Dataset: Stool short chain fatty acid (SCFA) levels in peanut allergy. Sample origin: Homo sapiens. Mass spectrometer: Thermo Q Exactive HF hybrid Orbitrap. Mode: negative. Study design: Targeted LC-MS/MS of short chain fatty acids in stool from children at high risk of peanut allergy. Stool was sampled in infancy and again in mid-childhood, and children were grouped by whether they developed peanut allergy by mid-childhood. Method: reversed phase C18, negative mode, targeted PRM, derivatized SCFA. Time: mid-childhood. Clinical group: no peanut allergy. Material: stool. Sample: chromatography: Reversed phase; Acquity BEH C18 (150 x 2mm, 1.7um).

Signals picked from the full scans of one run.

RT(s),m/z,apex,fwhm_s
562,285.017,1.8e4,13
562,288.996,8.6e3,10
562,221.902,8.3e3,4
562,465.018,7.4e3,3
562,429.000,7.1e3,3
562,364.988,6.8e3,2
562,186.998,6.7e3,3
562,357.018,6.3e3,2
562,302.899,8.5e3,6
563,165.894,1.7e4,12
563,369.053,1.4e4,3
563,287.016,1.3e4,11
563,257.025,8.2e3,6
563,339.908,6.9e3,4
563,160.935,2.1e4,12
563,240.928,1.3e4,13
563,188.887,8.5e3,2
563,332.077,8.1e3,1
563,399.067,1.3e4,3
563,209.920,8.1e3,3
563,343.022,8.1e3,4
563,403.001,6.7e3,4
563,253.955,1.9e4,12
563,286.976,8.7e3,8
563,322.887,8.1e3,3
563,461.007,6.6e3,5
564,248.080,2.5e4,14
564,349.937,2.4e4,14
564,174.998,9.7e3,2
564,195.005,7.2e3,7
564,186.929,6.6e3,3
564,185.006,7.9e3,2
564,375.878,7.7e3,8
564,279.026,6.9e3,2
564,213.104,6.7e3,5
564,285.037,1.1e4,12
564,226.918,8.1e3,4
564,162.998,6.6e3,3
565,329.839,1.5e4,12
565,193.932,9.1e3,11
565,441.020,7.4e3,4
565,234.983,7.0e3,2
565,207.984,7.0e3,3
565,366.984,5.9e3,2
565,185.027,6.6e3,2
565,306.982,1.6e4,12
565,209.921,8.5e3,3
565,417.117,8.2e3,1
565,265.890,6.7e3,3
565,196.984,6.7e3,4
565,242.990,1.3e4,13
565,330.899,8.6e3,9
565,307.891,6.1e3,3
566,280.983,7.2e3,3
566,166.926,8.8e3,5
566,242.014,7.5e3,8
566,269.022,6.5e3,3
566,277.011,6.5e3,2
566,172.829,9.8e3,10
566,234.912,9.4e3,5
566,187.941,8.1e3,8
566,411.046,8.0e3,2
566,417.017,7.4e3,6
566,219.862,6.9e3,5
567,201.906,1.1e4,11
567,267.026,1.1e4,11
567,199.002,1.0e4,7
567,281.025,9.4e3,2
567,346.997,8.2e3,10
567,408.992,1.0e4,8
567,170.987,1.3e4,6
567,228.903,1.2e4,3
567,216.937,1.0e4,4
567,302.899,8.5e3,2
568,481.013,1.3e4,13
568,356.831,1.1e4,13
568,329.043,1.0e4,3
568,360.993,1.0e4,3
568,173.081,9.1e3,4
568,235.861,2.3e4,8
568,339.028,1.5e4,10
568,333.054,1.1e4,11
569,317.007,2.3e4,81
569,178.050,1.5e4,14
569,425.025,1.3e4,4
569,235.004,1.6e4,4
569,481.141,2.7e4,3
569,283.021,2.5e4,5
569,421.012,2.4e4,5
569,449.135,2.3e4,3
569,196.116,2.2e4,4
569,315.139,2.2e4,2
569,318.982,2.0e4,3
569,251.014,1.9e4,3
569,443.016,1.9e4,3
569,356.023,1.7e4,4
569,379.004,1.6e4,27
569,168.991,1.5e4,5
569,317.043,1.4e4,6
570,216.993,2.5e4,3
